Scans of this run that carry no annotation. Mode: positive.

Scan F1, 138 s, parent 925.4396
925.4381=1.000 908.4103=0.012 812.3549=0.103 795.3294=0.036 794.3448=0.021 685.3643=0.020 663.2737=0.017 592.2349=0.020 546.9550=0.012 513.2147=0.019 512.2105=0.194 495.1841=0.016 440.2263=0.025 415.1941=0.034 414.2361=0.014 398.1673=0.017 397.1836=0.029 377.1467=0.029 300.3589=0.012 284.1244=0.016 283.1409=0.018 129.1024=0.013

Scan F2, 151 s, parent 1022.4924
1022.4917=1.000 1005.4681=0.013 1004.4824=0.011 926.4425=0.016 925.4383=0.063 908.4268=0.008 907.4280=0.042 890.4025=0.011 879.4332=0.030 794.3442=0.026 782.4166=0.017 663.2743=0.012 592.2366=0.014 513.2150=0.014 512.2108=0.133 495.1844=0.013 440.2263=0.019 415.1945=0.018 397.1838=0.018 396.2252=0.007 378.2143=0.008 283.1405=0.021

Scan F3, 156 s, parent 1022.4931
1022.4916=1.000 1005.4622=0.013 1004.4756=0.010 926.4430=0.011 925.4379=0.069 907.4279=0.049 890.4033=0.021 879.4330=0.021 794.3437=0.024 782.4207=0.019 777.3207=0.008 680.3000=0.008 592.2382=0.015 513.2152=0.018 512.2107=0.129 495.1852=0.010 440.2271=0.017 415.1948=0.014 397.1839=0.014 396.2247=0.011 283.1412=0.020 229.1549=0.010

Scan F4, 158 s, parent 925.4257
610.3217=0.042 540.2497=0.127 539.2467=1.000 522.2196=0.058 521.2352=0.048 482.2253=0.200 464.2147=0.053 371.1927=0.052 354.1662=0.089 315.1304=0.109 298.1039=0.119 297.1200=0.028 288.1194=0.348 285.1561=0.027 258.1089=0.081 257.1613=0.044 240.0981=0.137 225.1238=0.082 197.1288=0.035 186.0880=0.035 155.0818=0.055 129.1024=0.032

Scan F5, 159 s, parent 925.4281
610.3193=0.039 592.3098=0.026 540.2500=0.111 539.2468=1.000 522.2193=0.068 521.2349=0.058 482.2253=0.199 464.2142=0.051 371.1931=0.054 354.1667=0.083 315.1304=0.115 298.1039=0.107 288.1194=0.314 285.1555=0.026 258.1087=0.094 257.1613=0.036 240.0983=0.132 225.1237=0.054 197.1288=0.037 186.0876=0.053 155.0817=0.047 129.1024=0.030

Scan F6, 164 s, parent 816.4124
699.3315=0.299 682.3029=0.213 654.3101=0.506 586.2480=0.595 569.2209=1.000 551.2101=0.348 541.2261=0.446 523.2162=0.413 472.2033=0.214 471.2203=0.283 456.1379=0.234 454.1941=0.317 426.1993=0.273 359.1207=0.418 343.1618=0.235 286.1402=0.273 244.0936=0.299 230.1136=0.212 230.0774=0.514 229.1188=0.210 228.1348=0.319 183.1130=0.515

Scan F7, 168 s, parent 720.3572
468.2458=0.149 463.2554=0.116 451.2188=0.066 440.2507=0.317 423.2238=0.215 422.2402=0.065 405.2136=0.076 374.2077=0.120 356.1647=0.058 355.1615=0.809 337.1508=0.058 327.1665=0.298 325.1873=0.089 297.1924=0.124 258.1087=0.329 253.1184=0.155 240.0980=0.534 212.1031=0.046 211.1442=0.355 183.1493=1.000 136.0758=0.049 126.0550=0.173

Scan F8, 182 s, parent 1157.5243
760.3629=0.084 648.2827=0.118 647.2796=1.000 630.2527=0.174 629.2691=0.105 611.2569=0.050 550.2255=0.055 515.2252=0.047 511.2520=0.322 497.2148=0.066 494.2251=0.083 483.2569=0.061 466.2304=0.047 428.1934=0.128 398.1675=0.268 396.2251=0.120 368.2304=0.052 341.1617=0.142 284.1398=0.264 284.1245=0.086 283.1404=0.110 256.1448=0.103

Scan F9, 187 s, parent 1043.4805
646.3204=0.105 534.2394=0.118 533.2360=1.000 515.2259=0.114 511.2517=0.469 494.2244=0.106 483.2565=0.111 466.2305=0.076 436.1833=0.071 428.1934=0.157 410.1840=0.059 398.1675=0.461 396.2247=0.190 381.1410=0.085 368.2299=0.061 341.1614=0.146 284.1394=0.434 284.1245=0.086 283.1405=0.151 266.1137=0.053 256.1447=0.156 125.0711=0.059

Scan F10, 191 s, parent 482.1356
322.0908=0.026 321.0875=0.176 303.0766=0.027 294.0961=0.023 293.0926=0.230 292.0804=0.024 275.0819=0.122 266.1011=0.073 265.0976=0.772 247.0870=0.051 237.1026=0.170 215.1394=0.034 163.0586=0.056 162.0552=1.000 161.0481=0.027 160.0396=0.218 134.0602=0.103 133.0523=0.104 133.0478=0.020 132.0446=0.475

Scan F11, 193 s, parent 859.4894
859.4896=0.242 841.4792=0.156 728.3954=0.318 552.3155=0.156 531.3141=0.227 528.2792=0.133 513.3036=0.339 495.2937=0.332 485.3092=0.221 468.2823=0.295 460.2774=0.147 439.2300=0.200 400.2197=1.000 397.2453=0.136 382.2091=0.371 372.2246=0.217 355.1983=0.339 329.1825=0.614 287.1353=0.427 269.1250=0.296 216.0983=0.401 200.1032=0.146

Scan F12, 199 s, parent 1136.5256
923.4132=0.250 826.4384=0.143 825.4362=1.000 807.4266=0.100 709.3911=0.086 694.3410=0.061 625.3211=0.183 610.3208=0.170 593.2932=0.064 542.3186=0.055 496.2774=0.434 480.2092=0.056 478.2670=0.099 468.2818=0.139 429.2342=0.103 397.2088=0.755 369.2137=0.269 312.1556=0.122 301.1508=0.058 284.1246=0.636 201.1237=0.080 155.0817=0.101

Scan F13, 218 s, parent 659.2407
480.1845=0.021 479.2037=0.151 479.1788=0.088 478.1981=1.000 461.1911=0.063 460.1874=0.496 460.1579=0.021 451.2094=0.039 450.2032=0.240 448.1544=0.064 359.1607=0.091 348.1631=0.021 347.1608=0.196 319.1120=0.021 299.1391=0.065 297.1239=0.240 287.1389=0.030 285.1237=0.147 229.1553=0.043 194.0816=0.209 166.0865=0.038 132.0116=0.141

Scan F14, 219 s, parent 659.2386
479.2036=0.164 479.1783=0.073 478.1981=1.000 461.1910=0.080 460.1873=0.468 460.1559=0.029 451.2095=0.039 450.2029=0.230 448.1550=0.053 359.1604=0.083 347.1608=0.203 329.1822=0.030 299.1396=0.074 297.1240=0.198 287.1389=0.039 285.1238=0.141 229.1550=0.054 216.0987=0.039 194.0814=0.221 166.0864=0.039 132.0116=0.133 126.0915=0.045

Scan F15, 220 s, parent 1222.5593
906.3846=0.711 791.3583=0.493 773.3472=0.451 678.2742=0.723 663.2634=0.470 660.2635=0.806 632.2689=0.375 548.2359=1.000 514.2522=0.506 506.2251=0.584 488.2149=0.392 435.1517=0.830 401.1672=0.667 359.1566=0.870 344.1455=0.522 341.1462=0.427 320.1245=0.811 263.1030=0.532 235.1081=0.550 229.1186=0.495 204.0982=0.415 120.0809=0.531

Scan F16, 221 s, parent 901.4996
901.5005=0.223 573.3255=0.301 513.3038=0.345 502.2881=0.269 495.2933=0.473 485.3090=0.274 468.2820=0.407 442.2667=0.174 439.2307=0.287 400.2197=1.000 397.2454=0.201 389.2038=0.172 382.2091=0.777 372.2247=0.354 371.1930=0.236 355.1981=0.523 329.1823=0.353 287.1354=0.707 269.1248=0.401 258.1090=0.265 216.0982=0.268 200.1031=0.181

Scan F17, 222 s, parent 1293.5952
906.3845=0.704 888.3742=0.439 791.3601=0.514 773.3475=0.455 678.2742=0.687 663.2632=0.475 660.2634=0.751 548.2358=1.000 506.2250=0.476 435.1515=0.808 401.1673=0.595 359.1566=0.694 344.1456=0.398 341.1462=0.384 320.1245=0.723 275.1352=0.371 263.1031=0.406 257.1248=0.390 242.1503=0.474 235.1081=0.432 229.1187=0.497 120.0810=0.548

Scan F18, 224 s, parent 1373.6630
934.4118=0.137 916.4035=0.090 906.4248=0.068 821.3309=0.137 803.3222=0.057 775.3244=0.045 718.3383=0.046 647.3055=0.079 629.2906=0.054 605.2546=0.069 553.3348=0.065 534.2200=0.338 516.2086=0.115 498.1978=0.077 440.2511=0.371 419.1930=0.056 343.1986=0.051 314.1498=0.066 229.1551=1.000 212.1032=0.365 195.0764=0.043 167.0816=0.113

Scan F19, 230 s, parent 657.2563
480.2102=0.185 479.2063=1.000 478.1981=0.622 464.1823=0.218 462.1787=0.052 461.1919=0.099 460.1875=0.521 458.1714=0.052 451.2108=0.145 450.2032=0.319 446.1716=0.038 359.1608=0.086 310.1318=0.080 309.1236=0.042 299.1396=0.054 298.1313=0.064 297.1239=0.217 286.1304=0.036 285.1238=0.239 284.1157=0.077 194.0815=0.176 152.0708=0.035

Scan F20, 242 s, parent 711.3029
417.1808=0.079 400.1734=0.043 399.1703=0.356 371.1757=0.109 304.0966=0.418 295.1292=0.195 287.0894=0.052 286.0860=1.000 276.1016=0.128 268.0754=0.131 261.1605=0.051 258.0909=0.059 233.1653=0.051 217.0643=0.058 148.0606=0.042 120.0809=0.145 104.0530=0.023

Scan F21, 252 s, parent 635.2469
502.1956=0.044 373.1145=0.072 356.0888=0.020 343.1302=0.027 293.0772=0.028 265.0824=0.038 264.1429=0.093 263.1395=1.000 258.0874=0.047 241.0655=0.021 240.0619=0.440 230.0929=0.117 217.1340=0.024 213.0662=0.216 161.0713=0.055

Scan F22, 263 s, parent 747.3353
632.2731=0.039 604.2790=0.026 504.2316=0.034 503.2297=0.221 475.2350=0.155 441.2347=0.038 423.2238=0.032 405.1640=0.043 404.1612=0.322 326.1716=0.219 308.1121=0.060 307.1082=0.511 280.1170=0.088 279.1133=1.000 227.1030=0.166 197.1287=0.071 169.1337=0.089 116.0709=0.036

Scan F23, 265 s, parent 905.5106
609.3366=0.203 577.3362=0.236 513.3030=0.243 506.2988=0.242 495.2935=0.386 485.3090=0.288 468.2830=0.427 446.2406=0.189 439.2311=0.219 400.2200=1.000 397.2453=0.222 382.2091=0.595 375.2035=0.248 372.2246=0.302 355.1984=0.625 347.2084=0.280 287.1354=0.649 279.1707=0.241 269.1248=0.406 262.1190=0.225 216.0984=0.253 120.0810=0.292

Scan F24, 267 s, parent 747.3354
632.2725=0.039 604.2780=0.027 504.2323=0.036 503.2298=0.210 475.2346=0.164 441.2355=0.030 423.2249=0.022 405.1647=0.036 404.1610=0.275 376.1659=0.020 327.1744=0.022 326.1714=0.203 308.1115=0.040 307.1081=0.432 280.1167=0.073 279.1132=1.000 227.1029=0.157 197.1287=0.091 169.1339=0.080 116.0708=0.022

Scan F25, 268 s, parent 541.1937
421.1722=0.078 403.1616=0.060 393.1774=0.078 375.1668=0.039 357.1562=0.048 351.0979=0.029 323.1031=0.151 289.1231=0.072 288.1194=1.000 271.1126=0.044 270.1088=0.614 260.1245=0.167 242.1139=0.231 231.0769=0.056 230.0930=0.035 215.1030=0.046 213.0662=0.046 203.0817=0.247 185.0713=0.025 128.0708=0.040 121.0285=0.061 100.0758=0.103

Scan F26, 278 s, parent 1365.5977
688.2589=0.287 670.2480=0.246 663.2625=0.115 649.2610=0.068 573.2324=0.116 555.2214=0.063 548.2353=0.148 516.2101=0.257 502.1949=0.192 498.1980=0.072 488.2150=0.118 435.1517=0.208 401.1668=0.120 369.1411=1.000 351.1303=0.186 320.1241=0.148 263.1029=0.079 254.1138=0.123 226.1191=0.085 204.0981=0.073 203.0815=0.063 120.0809=0.068

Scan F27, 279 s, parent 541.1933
421.1724=0.075 403.1618=0.051 393.1770=0.074 375.1667=0.037 357.1562=0.048 351.0988=0.032 323.1031=0.152 289.1232=0.064 288.1195=1.000 271.1129=0.041 270.1089=0.637 260.1246=0.167 242.1139=0.258 231.0770=0.060 230.0926=0.037 215.1030=0.045 213.0661=0.047 203.0818=0.247 185.0714=0.029 128.0708=0.033 121.0286=0.058 100.0759=0.092

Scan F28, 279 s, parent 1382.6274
916.3742=0.093 898.3611=0.120 821.3110=0.088 688.2592=0.545 670.2459=0.181 663.2610=0.130 649.2618=0.145 573.2310=0.158 548.2343=0.239 516.2102=0.331 514.2498=0.110 502.1960=0.256 488.2141=0.125 435.1515=0.183 401.1660=0.150 369.1409=1.000 369.1194=0.080 351.1304=0.119 320.1248=0.117 254.1135=0.131 242.1501=0.114 120.0809=0.102

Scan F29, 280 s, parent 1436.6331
898.3566=0.081 688.2595=0.336 670.2479=0.239 663.2632=0.081 573.2318=0.153 548.2343=0.211 530.2252=0.079 516.2097=0.342 514.2518=0.114 502.1949=0.214 488.2132=0.112 435.1508=0.145 401.1666=0.090 369.1411=1.000 351.1308=0.184 344.1461=0.079 320.1245=0.109 257.1243=0.078 254.1139=0.160 235.1079=0.098 229.1189=0.110 226.1192=0.095

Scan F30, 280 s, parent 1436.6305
916.3721=0.086 898.3561=0.099 688.2592=0.397 670.2502=0.202 663.2631=0.113 649.2623=0.150 573.2294=0.150 555.2214=0.092 548.2351=0.200 516.2094=0.287 502.1942=0.299 488.2139=0.144 435.1511=0.154 401.1659=0.077 387.1671=0.062 369.1410=1.000 351.1302=0.191 320.1245=0.107 263.1033=0.092 254.1139=0.157 242.1507=0.079 120.0809=0.082

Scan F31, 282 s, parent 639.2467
480.2102=0.164 479.2061=1.000 478.1981=0.221 464.1824=0.392 462.1787=0.059 461.1940=0.079 460.1873=0.161 451.2100=0.162 450.2031=0.175 436.1871=0.070 434.1842=0.040 406.1767=0.059 378.1819=0.035 310.1317=0.039 299.1394=0.072 298.1317=0.116 297.1239=0.089 286.1309=0.063 285.1235=0.196 284.1162=0.079 215.1182=0.040 194.0814=0.046

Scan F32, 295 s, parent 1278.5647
829.3375=0.081 734.2797=0.245 663.2652=0.110 619.2509=0.174 601.2261=0.208 562.2307=0.199 548.2358=0.198 534.2363=0.339 435.1523=0.167 429.1782=0.076 415.1619=1.000 344.1454=0.081 320.1249=0.137 300.1346=0.089 282.1089=0.125 263.1033=0.094 235.1085=0.100 229.1187=0.092 204.0985=0.078 201.0662=0.568 173.0713=0.280 120.0810=0.082

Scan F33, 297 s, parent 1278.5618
829.3378=0.093 734.2793=0.252 716.2681=0.086 663.2618=0.087 619.2531=0.138 601.2271=0.203 562.2299=0.186 548.2356=0.171 534.2364=0.313 530.2241=0.079 514.2516=0.084 435.1521=0.146 429.1765=0.091 415.1619=1.000 401.1836=0.091 320.1247=0.163 300.1344=0.096 282.1089=0.138 235.1084=0.113 229.1185=0.090 201.0660=0.613 173.0713=0.317

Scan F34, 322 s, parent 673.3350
445.1875=0.099 418.1970=0.021 417.1926=0.164 298.1191=0.177 245.1286=0.046 230.1585=0.061 229.1550=1.000 217.1339=0.221 202.0695=0.025 201.0660=0.420 183.1494=0.067 173.0713=0.125 120.0808=0.025

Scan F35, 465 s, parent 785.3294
785.3304=0.123 434.0603=0.101 433.0575=1.000 415.0468=0.046 388.0548=0.021 387.0518=0.239 353.2805=0.058 171.0766=0.031 145.0974=0.028

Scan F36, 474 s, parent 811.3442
811.3457=0.112 551.5045=0.033 434.0601=0.092 433.0574=1.000 415.0473=0.035 387.0518=0.240 379.2961=0.030

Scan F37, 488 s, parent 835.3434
835.3433=1.000 832.7626=0.010 817.3298=0.011 496.0662=0.015 456.0418=0.053 455.0392=0.500 437.0293=0.013 421.3048=0.016 411.0490=0.019 409.0340=0.015 404.2962=0.020 403.2935=0.129 394.0462=0.012 387.2986=0.031 385.2832=0.029 366.0276=0.018 356.0439=0.018 255.1207=0.011 137.0575=0.024 123.0806=0.015 123.0417=0.040 115.0756=0.011

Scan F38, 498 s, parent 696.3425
638.3095=0.065 637.3064=0.281 582.2472=0.175 581.2439=1.000 554.4868=0.041 526.1843=0.042 525.1808=0.300 469.1182=0.025 393.0867=0.033 337.0240=0.021

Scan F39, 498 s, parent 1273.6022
638.3085=0.034 637.3065=0.308 582.2471=0.085 581.2438=1.000 525.1809=0.302 469.1190=0.023 393.0865=0.037

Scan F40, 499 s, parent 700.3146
700.3150=0.151 660.2916=0.209 659.2885=1.000

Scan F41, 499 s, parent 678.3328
638.3105=0.050 637.3066=0.196 582.2473=0.210 581.2440=1.000 526.1843=0.065 525.1810=0.341 469.1188=0.037 393.0869=0.040 337.0244=0.029

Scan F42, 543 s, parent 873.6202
482.3247=0.024 456.3174=0.136 455.3139=1.000 442.3018=0.099 441.2983=0.838 315.1573=0.028

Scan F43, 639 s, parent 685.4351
685.4374=1.000 627.1858=0.054 540.4339=0.052 522.1826=0.054 513.8203=0.052 472.7036=0.057 435.0232=0.053 417.3549=0.053 310.6994=0.057 276.1616=0.051 267.1200=0.067 257.8438=0.058 253.1411=0.052 237.1098=0.063 223.0946=0.080 209.0784=0.056 197.0792=0.072 193.1042=0.050 181.0836=0.077 137.0576=0.109 123.0419=0.126 113.0340=0.051

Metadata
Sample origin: Streptomyces sp.
Acquired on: Q Exactive
This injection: time: 14 days; medium: ISP-2 agar; extract: methanol; material: culture extract; method: C18 reversed phase, positive mode DDA, Q Exactive
Dataset: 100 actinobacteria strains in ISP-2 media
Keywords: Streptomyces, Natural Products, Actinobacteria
